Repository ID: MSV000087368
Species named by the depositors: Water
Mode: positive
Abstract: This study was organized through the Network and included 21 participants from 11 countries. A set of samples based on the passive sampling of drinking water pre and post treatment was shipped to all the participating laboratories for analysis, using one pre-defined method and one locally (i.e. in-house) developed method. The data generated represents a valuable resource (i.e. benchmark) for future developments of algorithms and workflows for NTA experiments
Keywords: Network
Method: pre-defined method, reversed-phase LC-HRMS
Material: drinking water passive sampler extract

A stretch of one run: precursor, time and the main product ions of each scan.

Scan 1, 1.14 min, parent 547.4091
62.981 7
76.997 5
104.992 100
121.051 4
128.953 32
164.920 7
186.995 48
241.003 9
246.923 3
268.999 96
270.002 6
292.959 12
351.001 4
433.004 16
515.007 14

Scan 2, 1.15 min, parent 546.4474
62.981 3
64.977 3
76.997 5
104.992 100
128.954 37
164.920 6
186.995 58
228.984 3
241.003 6
246.924 4
268.998 90
270.002 5
292.959 10
351.001 4
433.004 16
515.007 15

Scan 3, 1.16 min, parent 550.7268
104.992 49
128.954 6
186.995 38
268.999 100
270.002 5
292.959 6
351.001 6
433.004 29
515.007 31
516.010 4

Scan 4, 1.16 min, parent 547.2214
104.992 95
128.954 16
186.995 60
268.999 100
270.002 6
292.959 9
351.001 6
433.004 26
515.007 24

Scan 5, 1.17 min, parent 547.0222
104.992 87
128.954 10
186.995 58
268.999 100
270.002 6
292.959 7
351.001 6
433.004 30
515.007 28
516.010 3

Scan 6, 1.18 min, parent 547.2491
104.992 42
186.995 37
268.999 100
270.002 6
292.959 3
351.001 7
433.004 38
434.007 4
515.007 45
516.011 5

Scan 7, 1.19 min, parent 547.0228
104.992 88
128.953 8
186.995 58
268.999 100
270.002 6
292.959 6
351.001 7
433.004 31
515.007 30
516.010 4

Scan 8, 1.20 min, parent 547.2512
104.992 43
186.995 37
268.999 100
270.002 6
292.959 3
351.001 7
433.004 39
434.007 4
515.007 45
516.010 6

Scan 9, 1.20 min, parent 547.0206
104.992 89
128.954 9
186.995 57
268.999 100
270.002 6
292.960 7
351.001 6
433.004 30
515.007 28
516.010 3

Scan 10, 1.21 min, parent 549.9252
104.992 43
128.953 3
186.995 37
268.999 100
270.002 6
292.959 4
351.001 7
433.004 36
434.007 3
515.007 42
516.011 5

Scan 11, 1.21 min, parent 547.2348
104.992 92
128.954 12
186.995 58
228.983 3
268.999 100
270.002 6
292.960 8
351.001 6
433.004 29
515.007 27
516.011 3

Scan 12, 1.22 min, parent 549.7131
104.992 44
128.954 3
186.995 38
268.999 100
270.002 6
292.959 4
351.001 6
433.004 36
434.007 3
515.007 40
516.011 5

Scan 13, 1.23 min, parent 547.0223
104.992 90
128.954 10
186.996 59
268.999 100
270.002 6
292.960 7
351.001 6
433.004 31
515.007 29
516.011 4

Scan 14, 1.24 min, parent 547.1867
104.992 42
186.995 37
268.999 100
270.002 6
351.001 7
433.004 38
434.007 4
515.007 44
516.011 6

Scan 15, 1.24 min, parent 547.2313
104.992 87
128.954 8
186.995 57
268.999 100
270.002 6
292.959 6
351.001 6
433.004 33
434.007 3
515.007 32
516.010 4

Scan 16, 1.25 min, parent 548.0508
104.992 42
186.995 36
268.999 100
270.002 6
351.001 7
433.004 39
434.007 4
515.007 45
516.011 6

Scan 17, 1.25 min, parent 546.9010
104.992 88
128.953 7
186.995 56
268.999 100
270.002 6
292.959 6
351.001 6
433.004 32
434.007 3
515.007 31
516.011 4

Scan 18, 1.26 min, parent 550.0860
104.992 42
186.996 37
268.999 100
270.002 5
351.002 7
433.004 37
434.007 4
515.007 45
516.011 5

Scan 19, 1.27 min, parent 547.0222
104.992 88
128.954 7
186.996 58
268.999 100
270.002 6
292.960 6
351.001 7
433.004 34
434.007 3
515.007 33
516.011 4

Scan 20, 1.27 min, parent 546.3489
104.992 40
186.996 36
268.999 100
270.002 6
351.002 7
433.004 40
434.008 4
515.007 49
516.011 6

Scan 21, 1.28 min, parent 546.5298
104.992 85
128.953 5
186.996 56
268.999 100
270.002 6
292.960 4
351.002 7
433.004 36
434.008 3
515.007 36
516.011 4

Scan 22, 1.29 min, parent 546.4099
104.992 41
186.996 36
268.999 100
270.002 6
351.002 7
433.004 41
434.007 4
515.008 52
516.011 6

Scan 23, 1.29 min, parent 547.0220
104.992 82
128.953 4
186.996 53
268.999 100
270.002 6
292.960 3
351.002 8
433.005 37
434.008 3
515.008 37
516.011 4

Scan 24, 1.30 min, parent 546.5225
104.992 42
186.996 36
268.999 100
270.002 6
351.002 7
433.004 42
434.008 4
515.008 53
516.011 6

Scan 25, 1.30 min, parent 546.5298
104.992 81
128.953 4
186.995 51
268.999 100
270.002 6
292.959 3
351.001 7
433.004 36
434.008 4
515.007 39
516.010 5

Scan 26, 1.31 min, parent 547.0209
104.992 43
186.996 36
268.999 100
270.002 6
351.001 7
433.004 41
434.007 3
515.008 53
516.011 6

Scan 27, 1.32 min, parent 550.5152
104.992 81
128.954 4
186.995 51
268.999 100
270.002 6
284.973 4
292.959 3
351.001 7
433.004 36
434.007 3
515.007 37
516.011 4

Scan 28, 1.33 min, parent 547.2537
104.992 40
186.996 37
268.999 100
270.002 6
284.972 6
351.002 7
433.005 40
434.008 4
448.978 3
515.008 48
516.011 6
530.981 4

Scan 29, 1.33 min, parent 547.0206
104.992 90
120.966 3
128.954 9
186.996 56
202.969 4
268.999 100
270.002 6
284.973 9
292.960 7
351.002 6
433.004 32
448.978 4
515.007 30
516.011 3
530.981 5

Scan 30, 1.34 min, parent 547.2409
104.992 49
128.953 5
186.995 40
202.969 4
268.999 100
270.002 6
284.973 11
292.960 6
351.001 7
433.004 34
434.007 3
448.978 4
515.007 37
516.011 5
530.981 5

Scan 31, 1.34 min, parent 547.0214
104.992 100
120.966 5
128.954 22
186.996 62
202.969 5
228.984 4
268.999 98
270.002 5
284.973 12
292.960 13
351.001 5
433.005 25
448.978 5
515.008 22
530.981 5

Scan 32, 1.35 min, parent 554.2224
104.992 56
128.954 13
186.996 43
202.969 3
268.999 100
270.002 6
284.973 9
292.960 10
351.001 5
433.005 24
515.008 24
530.981 3
538.968 4

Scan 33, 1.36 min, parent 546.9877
64.977 5
104.992 100
120.966 4
128.954 42
164.920 5
186.996 60
202.969 5
228.984 5
246.924 4
268.999 85
270.002 5
284.973 11
292.960 14
316.921 3
328.926 3
351.001 4
433.005 16
448.978 3
515.008 14
530.981 3

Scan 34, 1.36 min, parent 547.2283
104.992 68
128.954 24
186.996 46
228.984 5
268.999 100
270.002 6
284.972 7
292.959 14
351.001 5
374.962 3
433.005 19
456.965 3
515.007 19
538.968 4

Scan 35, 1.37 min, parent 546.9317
64.977 6
104.992 100
120.966 4
128.954 58
164.920 6
186.995 56
202.969 3
228.984 6
246.923 4
268.998 77
270.002 4
284.972 7
292.959 14
316.921 4
328.926 3
433.004 13
515.007 11

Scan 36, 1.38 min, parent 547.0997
62.981 4
104.992 83
128.954 34
164.920 5
186.996 49
228.983 5
268.998 100
270.002 5
284.972 5
292.959 17
351.001 4
374.962 3
433.004 18
456.965 3
515.007 17
538.968 3

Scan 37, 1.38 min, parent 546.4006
64.977 9
104.992 100
120.966 3
128.954 76
164.920 9
186.995 53
228.984 6
246.924 5
268.999 68
270.002 4
284.972 5
292.959 13
316.921 5
328.927 3
433.004 10
515.007 8

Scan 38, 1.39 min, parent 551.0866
62.981 6
64.977 4
104.992 100
121.051 4
128.954 51
164.920 6
186.996 53
228.984 6
268.998 99
270.002 6
284.973 4
292.959 20
328.927 3
351.001 4
374.962 3
433.004 19
456.965 3
515.007 16
538.968 4

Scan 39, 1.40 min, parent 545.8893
62.981 7
64.977 5
104.992 100
121.051 4
128.954 61
164.920 8
186.995 49
228.983 6
246.923 4
268.999 81
270.002 4
292.959 18
316.921 3
328.926 3
351.001 3
433.004 13
515.007 12

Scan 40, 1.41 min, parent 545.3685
62.981 5
64.977 10
76.997 4
104.992 78
128.954 100
144.927 3
164.920 11
186.995 31
228.983 4
246.924 4
268.998 31
292.959 8
316.920 4
433.004 4

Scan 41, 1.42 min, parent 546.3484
62.981 8
64.977 6
104.992 100
121.051 6
128.954 74
164.920 11
186.995 43
228.984 6
241.003 3
246.923 4
268.999 66
270.002 4
292.959 18
316.921 3
328.926 4
433.004 9
515.007 6

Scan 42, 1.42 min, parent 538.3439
62.982 4
64.977 9
104.992 58
128.954 100
164.920 11
186.995 19
246.923 3
268.998 15
292.959 6
316.921 4

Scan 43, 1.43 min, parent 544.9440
62.981 9
64.977 8
94.040 3
104.992 100
121.051 8
128.954 83
144.927 3
164.920 13
186.995 37
204.912 3
228.983 5
246.923 5
268.998 45
270.002 4
292.959 15
316.921 4
328.926 3
433.004 5

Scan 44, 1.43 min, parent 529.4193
62.981 4
64.977 9
104.992 40
128.954 100
164.920 12
186.995 10
268.998 7
292.959 4

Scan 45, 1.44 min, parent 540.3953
62.981 10
64.977 8
84.963 3
94.040 4
104.992 92
121.051 8
128.954 100
135.043 3
144.927 3
164.920 18
186.995 31
204.913 4
228.984 6
246.923 5
268.998 33
292.959 17
306.851 3
316.920 4
328.926 3

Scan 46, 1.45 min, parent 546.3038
62.981 3
64.977 8
104.992 29
128.954 100
164.920 13
186.995 7
268.998 3

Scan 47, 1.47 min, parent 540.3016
58.065 4
62.981 10
64.977 9
84.963 3
94.040 4
104.992 86
121.051 11
128.953 100
135.044 3
164.920 23
186.995 24
204.912 4
228.983 5
246.923 4
268.998 21
292.959 11
306.851 5
316.920 4
328.926 3

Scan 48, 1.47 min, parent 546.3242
62.981 4
64.977 7
104.992 21
128.954 100
164.920 13
186.995 4

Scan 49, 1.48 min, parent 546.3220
62.981 4
64.977 8
67.029 4
104.992 19
128.954 100
164.920 13
186.995 3

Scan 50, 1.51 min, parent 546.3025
58.065 4
62.981 4
64.977 7
67.029 4
104.992 15
128.954 100
164.920 14

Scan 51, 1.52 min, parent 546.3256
58.065 4
62.981 4
64.977 7
67.029 4
104.992 15
107.049 3
128.954 100
164.920 14

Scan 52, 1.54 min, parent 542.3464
58.065 7
62.981 5
64.977 6
67.029 5
104.992 15
128.954 100
164.920 13

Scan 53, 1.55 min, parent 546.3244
58.065 7
62.981 4
64.977 6
67.029 4
104.992 11
107.049 3
128.954 100
164.920 13

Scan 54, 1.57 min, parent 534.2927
58.065 11
62.981 5
64.977 7
67.029 5
104.992 11
107.049 3
128.953 100
164.920 11

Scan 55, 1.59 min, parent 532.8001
58.065 10
62.981 4
64.977 6
67.029 6
104.992 8
107.049 4
128.953 100
164.920 12

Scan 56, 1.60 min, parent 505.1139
58.065 15
59.060 4
62.981 4
64.977 6
67.029 6
104.992 7
107.049 3
128.954 100
164.920 13

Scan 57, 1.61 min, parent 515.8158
58.065 16
59.060 5
62.981 4
64.977 7
67.028 6
104.992 8
107.049 3
128.954 100
164.920 13

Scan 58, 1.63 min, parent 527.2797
58.065 18
59.060 4
62.981 5
64.977 7
67.029 8
104.992 8
107.049 3
128.953 100
144.928 3
164.920 12

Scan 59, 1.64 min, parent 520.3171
58.065 18
59.060 4
62.981 5
64.977 7
67.029 6
80.947 3
104.992 5
107.050 4
128.954 100
164.920 12

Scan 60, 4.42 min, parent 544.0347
58.065 23
59.060 100
77.038 3
79.054 3
93.070 8
107.049 4
118.086 5
121.051 7
121.064 5
135.044 38
136.047 3
165.054 5
194.117 6

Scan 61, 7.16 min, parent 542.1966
59.060 100
69.033 5
71.060 4
91.054 3
179.118 18

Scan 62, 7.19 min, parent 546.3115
59.060 100
69.033 4
91.054 3
98.060 4
179.118 25
197.129 3

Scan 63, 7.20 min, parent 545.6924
59.060 100
69.033 4
91.054 3
98.060 4
152.107 4
179.118 23
